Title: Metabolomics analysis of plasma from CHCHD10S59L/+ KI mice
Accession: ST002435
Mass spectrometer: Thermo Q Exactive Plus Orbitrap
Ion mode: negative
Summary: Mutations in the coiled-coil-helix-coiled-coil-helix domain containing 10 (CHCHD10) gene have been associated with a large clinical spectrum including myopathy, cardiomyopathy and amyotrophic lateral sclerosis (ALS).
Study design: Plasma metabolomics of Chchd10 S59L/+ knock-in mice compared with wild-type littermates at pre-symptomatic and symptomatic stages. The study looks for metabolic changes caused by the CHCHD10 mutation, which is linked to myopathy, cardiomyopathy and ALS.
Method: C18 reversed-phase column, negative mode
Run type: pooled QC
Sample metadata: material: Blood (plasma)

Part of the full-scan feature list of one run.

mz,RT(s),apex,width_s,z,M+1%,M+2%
424.784,1,4.2e5,2,-,-,-
334.864,1,9.7e5,3,-,-,-
482.789,1,9.3e5,2,-,-,-
408.789,1,8.2e5,2,-,-,-
335.862,1,7.9e5,3,-,-,-
554.719,1,6.0e5,2,-,-,-
321.873,1,4.9e5,6,-,-,-
262.859,1,4.8e5,5,-,-,-
498.785,1,4.3e5,5,-,-,-
306.869,1,4.2e5,5,-,-,-
484.790,1,2.6e5,5,-,-,-
421.798,1,2.5e5,4,-,-,-
340.854,1,2.4e5,8,-,-,-
280.869,1,2.3e5,5,-,-,-
324.835,1,1.8e5,5,-,-,-
340.836,1,1.8e5,2,-,-,-
300.832,1,1.8e5,6,-,-,-
481.793,1,1.8e5,2,-,-,-
252.830,1,1.7e5,6,-,-,-
264.874,1,1.6e5,5,-,-,-
349.868,2,3.8e5,7,-,-,-
104.927,3,3.4e5,36,-,-,-
160.841,9,6.3e5,14,-,-,-
136.871,9,1.8e5,16,-,-,-
162.838,9,5.8e5,13,-,-,-
164.835,10,1.9e5,14,-,-,-
168.835,15,3.1e5,15,-,-,-
172.829,16,2.2e5,15,-,-,-
170.832,17,4.2e5,17,1,8,-
290.854,17,2.8e5,11,-,-,-
116.940,19,1.7e5,4,-,-,-
100.925,19,1.8e5,3,-,-,-
118.926,19,8.0e5,4,-,-,-
173.925,20,5.7e5,9,-,-,-
306.859,20,1.9e5,22,-,-,-
117.918,20,3.0e5,3,-,-,-
163.897,20,1.7e5,8,-,-,-
257.857,21,2.8e5,22,-,-,-
136.891,21,3.8e5,22,-,-,-
205.839,21,2.1e5,25,-,-,-
387.115,22,3.0e5,1,-,-,-
117.918,22,4.0e5,2,-,-,-
348.859,25,2.8e5,24,1,15,-
117.918,26,4.1e5,3,-,-,-
145.941,26,1.9e5,14,-,-,-
100.932,26,1.6e5,9,-,-,-
159.893,27,3.3e5,25,-,-,-
161.893,27,2.3e5,24,-,-,-
135.894,27,1.6e5,20,-,-,-
162.893,28,4.8e5,25,-,-,-
145.923,28,3.1e5,13,1,11,-
117.918,28,4.7e5,2,-,-,-
216.853,28,4.5e5,21,-,-,-
237.930,28,2.1e5,21,-,-,-
117.918,29,4.7e5,2,-,-,-
160.892,29,3.5e5,26,-,-,-
100.925,29,2.6e5,21,-,-,-
257.914,29,2.4e5,22,-,-,-
200.858,29,2.1e5,15,-,-,-
164.895,29,2.2e5,24,-,-,-
413.792,29,2.0e5,12,-,-,-
311.834,31,2.9e5,17,-,-,-
117.918,31,5.0e5,2,-,-,-
92.928,33,3.0e5,2,-,-,-
233.947,33,2.2e5,22,-,-,-
145.923,34,3.3e5,7,1,14,-
285.909,34,3.2e5,22,-,-,-
251.822,34,2.5e5,18,-,-,-
158.892,34,2.1e5,25,-,-,-
207.836,34,2.0e5,26,-,-,-
233.856,34,3.8e5,18,-,-,-
156.894,34,3.2e5,26,-,-,-
173.870,34,1.8e5,17,-,-,-
353.856,35,3.3e5,17,-,-,-
218.853,35,3.2e5,18,-,-,-
191.846,35,1.9e5,20,-,-,-
287.776,35,3.2e5,16,-,-,-
241.883,35,2.6e5,20,-,-,-
224.861,35,2.0e5,20,-,-,-
68.994,35,5.0e5,8,-,-,-
179.936,35,6.2e5,21,-,-,-
205.935,35,5.2e5,21,-,-,-
259.856,35,4.8e5,18,-,-,-
236.930,35,4.5e5,21,-,-,-
420.842,35,1.9e5,16,-,-,-
329.839,35,1.9e5,18,-,-,-
467.711,35,1.6e5,14,-,-,-
278.853,36,6.9e5,18,1,7,-
163.940,36,6.2e5,22,-,-,-
324.859,36,6.1e5,18,1,8,-
262.851,36,5.7e5,17,-,-,-
217.861,36,3.8e5,17,-,-,-
469.781,36,2.3e5,13,-,-,-
161.925,36,1.7e5,15,-,-,-
395.781,36,1.7e5,13,-,-,-
309.857,36,1.1e6,20,1,4,40
239.903,36,8.4e5,21,-,-,-
233.931,36,7.0e5,22,-,-,-
146.923,36,3.3e5,27,-,-,-
342.825,36,3.1e5,18,-,-,-
376.784,36,2.4e5,15,-,-,-
187.850,36,2.1e5,15,-,-,-
199.850,36,1.8e5,19,-,-,-
100.932,36,1.7e5,7,-,-,-
350.859,36,4.8e5,18,-,-,-
192.928,36,4.7e5,30,1,6,-
356.831,36,3.2e5,18,-,-,-
92.928,36,3.0e5,4,-,-,-
381.787,36,2.7e5,16,-,-,-
315.864,36,2.0e5,22,-,-,-
378.779,37,1.1e6,16,1,16,4
500.785,37,3.4e5,16,-,-,-
205.861,37,2.5e5,20,-,-,-
203.845,37,1.9e5,19,1,22,-
441.787,37,1.8e5,15,-,-,-
189.850,37,4.6e5,20,-,-,-
466.834,38,2.7e5,2,1,25,-
439.815,38,1.6e5,2,-,-,-
482.812,38,5.0e5,3,1,13,-
391.809,38,3.9e5,3,-,-,-
347.837,38,3.0e5,2,-,-,-
363.814,38,2.7e5,2,-,-,-
508.737,38,2.0e5,2,1,26,-
114.987,38,6.1e5,1,-,-,-
231.909,38,2.5e5,2,-,-,-
363.889,38,2.0e5,3,-,-,-
265.878,38,1.6e5,3,-,-,-
324.883,39,2.8e5,2,-,-,-
596.793,39,1.6e5,2,-,-,-
330.839,39,9.1e5,2,1,14,9
322.887,39,6.9e5,3,-,-,-
294.886,39,4.0e5,2,-,-,-
184.903,39,3.1e5,3,1,23,-
452.845,39,3.1e5,2,-,-,-
320.887,39,3.0e5,2,-,-,-
247.886,39,2.9e5,2,1,21,-
422.887,39,2.6e5,2,-,-,-
428.842,39,2.0e5,2,-,-,-
566.825,39,1.7e5,2,1,25,97
230.909,39,1.0e6,3,-,-,-
535.822,39,9.7e5,2,1,26,21
164.926,39,9.3e5,3,-,-,-
308.907,39,6.7e5,2,-,-,-
314.862,39,6.4e5,2,-,-,-
118.965,39,6.2e5,4,-,-,-
278.908,39,6.1e5,2,-,-,-
551.800,39,5.8e5,2,1,12,19
360.867,39,5.2e5,2,1,22,-
148.949,39,4.6e5,3,1,12,50
389.887,39,4.5e5,2,1,36,29
444.820,39,4.5e5,2,1,32,-
386.940,39,4.5e5,2,-,-,-
200.880,39,4.2e5,3,-,-,-
519.845,39,4.1e5,2,1,27,-
516.898,39,3.9e5,2,1,45,41
665.781,39,3.8e5,2,1,23,21
292.930,39,3.8e5,2,-,-,-
218.982,39,3.6e5,3,-,-,-
678.811,39,3.3e5,1,1,21,-
438.864,39,3.2e5,2,1,19,-
460.798,39,3.2e5,2,-,-,-
681.758,39,2.6e5,2,-,-,-
376.845,39,2.2e5,2,-,-,-
612.770,39,2.0e5,2,-,-,-
387.941,39,2.0e5,2,-,-,-
662.833,39,2.0e5,2,-,-,-
649.803,39,2.0e5,1,1,46,-
289.889,39,1.9e5,2,-,-,-
344.889,39,1.8e5,2,-,-,-
392.888,39,1.7e5,1,-,-,-
273.911,39,1.7e5,2,-,-,-
634.838,39,1.6e5,1,-,-,-
276.954,39,1.6e5,2,-,-,-
232.906,39,1.6e5,2,-,-,-
450.845,39,1.6e5,1,-,-,-
532.875,39,1.1e6,2,1,34,32
114.987,39,8.3e5,2,1,12,21
564.830,39,7.9e5,2,-,-,-
178.948,39,6.8e5,4,-,-,-
262.930,39,4.3e5,2,1,26,57
244.964,39,3.6e5,2,1,27,-
157.862,39,2.9e5,3,-,-,-
102.987,39,2.9e5,3,-,-,-
166.923,39,2.8e5,3,-,-,-
280.905,39,2.6e5,2,-,-,-
388.937,39,2.6e5,1,-,-,-
408.866,39,2.2e5,1,-,-,-
199.899,39,2.0e5,7,-,-,-
296.882,39,1.7e5,2,-,-,-
652.750,39,1.7e5,1,-,-,-
574.777,39,1.6e5,2,1,58,-
215.868,40,7.5e5,3,-,-,-
197.902,40,5.1e5,25,-,-,-
616.840,40,4.8e5,1,-,-,-
217.865,40,4.7e5,2,-,-,-
632.818,40,3.5e5,1,-,-,-
227.894,40,3.3e5,25,-,-,-
122.893,40,3.2e5,10,-,-,-
600.863,40,2.9e5,1,-,-,-
554.870,40,1.0e6,1,-,-,-
502.860,40,9.2e5,1,1,12,-
570.847,40,8.5e5,1,-,-,-
359.872,40,7.7e5,1,-,-,-
173.925,40,7.3e5,3,-,-,-
470.905,40,6.7e5,1,1,29,-
343.894,40,6.4e5,1,-,-,-
473.852,40,5.5e5,1,-,-,-
340.947,40,5.2e5,1,1,28,-
268.869,40,5.1e5,1,-,-,-
489.829,40,4.7e5,1,-,-,-
603.810,40,3.9e5,1,-,-,-
145.923,40,3.4e5,3,-,-,-
619.787,40,2.6e5,1,-,-,-
382.849,40,2.3e5,1,-,-,-
329.839,40,2.2e5,1,-,-,-
457.875,40,1.8e5,1,-,-,-
408.934,40,8.6e5,1,-,-,-
638.834,40,6.8e5,1,-,-,-
427.858,40,6.5e5,1,-,-,-
411.881,40,5.7e5,1,1,16,-
622.856,40,5.4e5,1,-,-,-
495.846,40,3.9e5,1,-,-,-
456.864,40,3.9e5,1,-,-,-
133.923,40,3.8e5,1,-,-,-
420.842,40,3.2e5,2,-,-,-
541.840,40,3.1e5,1,-,-,-
557.816,40,3.1e5,1,-,-,-
433.874,40,3.0e5,3,-,-,-
476.922,40,3.0e5,1,-,-,-
336.856,40,2.8e5,1,-,-,-
404.843,40,2.4e5,1,-,-,-
320.878,40,2.3e5,1,-,-,-
303.913,40,2.0e5,4,-,-,-
388.876,40,1.9e5,2,-,-,-
232.915,40,1.7e5,1,-,-,-
488.830,40,1.7e5,2,-,-,-
252.891,40,1.6e5,1,-,-,-
644.850,40,9.5e5,1,-,-,-
371.901,40,8.7e5,2,-,-,-
560.886,40,8.1e5,1,1,21,-
592.838,40,6.2e5,1,-,-,-
524.851,40,6.1e5,2,-,-,-
712.837,40,5.9e5,1,1,19,-
660.826,40,5.8e5,2,1,14,-
628.874,40,5.2e5,1,-,-,-
184.915,40,5.0e5,2,-,-,-
728.812,40,4.8e5,2,-,-,-
102.956,40,3.0e5,3,-,-,-
563.833,40,2.8e5,1,-,-,-
696.861,40,2.7e5,1,-,-,-
479.869,40,2.0e5,1,-,-,-
274.886,40,2.0e5,2,-,-,-
812.771,40,1.8e5,4,-,-,-
498.916,41,7.4e5,2,1,28,-
439.889,41,4.2e5,2,-,-,-
780.824,41,3.6e5,1,1,24,-
786.842,41,3.4e5,2,-,-,-
328.904,41,3.1e5,2,-,-,-
455.863,41,2.9e5,3,-,-,-
796.797,41,2.9e5,3,-,-,-
297.901,41,2.7e5,2,-,-,-
744.787,41,2.5e5,1,-,-,-
464.877,41,2.5e5,3,-,-,-
523.851,41,2.3e5,3,-,-,-
676.799,41,2.3e5,1,-,-,-
507.876,41,2.2e5,2,-,-,-
342.872,41,2.2e5,2,-,-,-
426.835,41,2.1e5,2,-,-,-
864.784,41,2.1e5,4,-,-,-
381.862,41,1.9e5,4,-,-,-
501.863,41,1.9e5,2,-,-,-
246.936,41,1.9e5,3,-,-,-
517.837,41,1.9e5,2,-,-,-
718.855,41,6.0e5,2,1,22,-
818.791,41,5.9e5,4,1,27,34
566.904,41,5.0e5,3,1,27,-
634.891,41,2.9e5,2,-,-,-
238.932,41,2.0e5,4,-,-,-
412.865,41,1.8e5,4,-,-,-
449.850,41,1.8e5,5,-,-,-
848.810,41,1.6e5,3,-,-,-
734.830,41,1.0e6,2,1,18,19
802.817,41,6.9e5,2,-,-,-
684.815,41,2.3e5,4,-,-,-
312.926,41,2.2e5,4,-,-,-
854.830,41,2.0e5,1,-,-,-
750.804,42,9.3e5,3,-,-,-
326.905,42,8.6e5,4,-,-,-
656.886,42,8.1e5,6,-,-,-
724.874,42,3.6e5,5,-,-,-
387.876,42,3.0e5,4,-,-,-
752.803,42,2.2e5,3,-,-,-
737.838,42,2.1e5,1,-,-,-
213.085,42,1.9e5,8,-,-,-
683.819,42,1.6e5,4,-,-,-
546.842,42,9.7e5,4,-,-,-
808.835,42,6.8e5,7,-,-,-
380.912,42,5.0e5,3,-,-,-
745.825,42,3.2e5,2,-,-,-
795.794,42,3.2e5,3,-,-,-
753.812,42,3.1e5,4,2,55,-
837.774,42,2.5e5,3,-,-,-
719.819,42,2.5e5,1,-,-,-
698.791,42,5.3e5,4,-,-,-
258.918,42,4.0e5,4,-,-,-
779.819,42,2.6e5,3,-,-,-
813.812,42,2.4e5,2,-,-,-
632.801,42,2.0e5,4,-,-,-
398.886,42,1.7e5,4,-,-,-
682.816,42,1.1e6,4,-,-,-
614.829,42,1.0e6,4,-,-,-
766.778,42,5.5e5,3,-,-,-
548.840,42,2.8e5,4,-,-,-
616.827,42,2.7e5,4,-,-,-
821.800,42,2.6e5,3,1,53,-
811.768,42,2.3e5,3,-,-,-
855.793,42,1.9e5,4,-,-,-
494.826,42,1.7e5,4,-,-,-
805.825,42,1.6e5,2,-,-,-
803.819,42,1.6e5,3,-,-,-
863.781,43,4.3e5,2,-,-,-
834.765,43,4.0e5,4,-,-,-
787.807,43,2.8e5,3,1,57,-
829.787,43,2.8e5,3,-,-,-
714.765,43,2.4e5,3,-,-,-
711.832,43,2.3e5,2,-,-,-
751.806,43,2.2e5,3,-,-,-
735.793,43,1.7e5,3,2,57,-
746.825,43,1.7e5,3,-,-,-
736.792,43,1.6e5,3,-,-,-
792.861,43,1.6e5,7,-,-,-
480.852,43,1.6e5,4,-,-,-
478.854,43,7.4e5,4,-,-,-
410.867,43,6.4e5,4,-,-,-
630.803,43,5.2e5,4,-,-,-
562.815,43,3.2e5,4,-,-,-
782.752,43,2.7e5,4,-,-,-
727.807,43,2.2e5,3,-,-,-
685.825,43,2.2e5,4,-,-,-
768.777,43,1.9e5,5,-,-,-
769.786,43,2.2e5,4,1,55,-
836.764,43,2.0e5,4,-,-,-
706.854,43,1.7e5,6,-,-,-
761.800,44,2.5e5,3,-,-,-
112.952,44,2.4e5,6,-,-,-
850.739,44,1.9e5,4,-,-,-
757.323,44,1.8e5,4,-,-,-
845.760,44,1.7e5,3,1,84,-
715.343,44,1.6e5,3,-,-,-
114.989,44,9.2e5,3,-,-,-
803.780,44,2.6e5,2,1,46,-
850.816,44,1.8e5,4,-,-,-
858.802,44,3.0e5,4,-,-,-
816.822,44,3.0e5,5,-,-,-
850.771,44,2.7e5,3,-,-,-
741.851,44,2.6e5,6,-,-,-
654.839,44,2.3e5,6,-,-,-
740.303,44,1.8e5,8,-,-,-
723.784,44,1.6e5,4,-,-,-
773.797,45,1.0e6,5,-,-,-
799.802,45,4.6e5,6,-,-,-
673.864,45,4.5e5,6,-,-,-
714.840,45,3.8e5,5,-,-,-
84.989,45,3.6e5,5,-,-,-
684.742,45,3.2e5,3,-,-,-
816.777,45,2.2e5,3,-,-,-
808.742,45,1.7e5,3,-,-,-
522.915,45,1.6e5,5,-,-,-
755.775,45,3.7e5,3,-,-,-
351.898,45,1.7e5,2,-,-,-
663.821,45,1.7e5,6,-,-,-
318.952,45,7.9e5,6,-,-,-
820.717,45,6.4e5,3,-,-,-
653.797,45,4.9e5,3,-,-,-
585.810,45,4.2e5,3,-,-,-
797.756,45,3.9e5,3,-,-,-
182.977,45,3.4e5,5,-,-,-
838.736,45,2.8e5,2,1,70,-
849.272,45,2.5e5,3,-,-,-
197.950,45,2.3e5,3,-,-,-
728.769,45,2.2e5,2,-,-,-
697.323,45,2.1e5,2,-,-,-
708.806,45,2.0e5,3,-,-,-
572.831,45,1.9e5,3,-,-,-
471.899,45,1.7e5,3,-,-,-
764.809,45,1.1e6,5,1,47,-
798.802,45,9.5e5,4,-,-,-
738.802,45,7.9e5,3,1,64,-
747.788,45,6.1e5,2,-,-,-
864.743,45,5.3e5,3,-,-,-
790.814,45,5.0e5,6,2,62,-
712.795,45,4.6e5,3,-,-,-
833.298,45,2.8e5,2,2,147,-
859.802,45,2.7e5,3,-,-,-
662.827,45,2.5e5,5,-,-,-
747.290,45,2.3e5,2,1,58,-
298.881,45,2.0e5,3,-,-,-
503.847,45,1.9e5,4,-,-,-
866.246,45,1.8e5,2,-,-,-
755.277,45,1.8e5,4,-,-,-
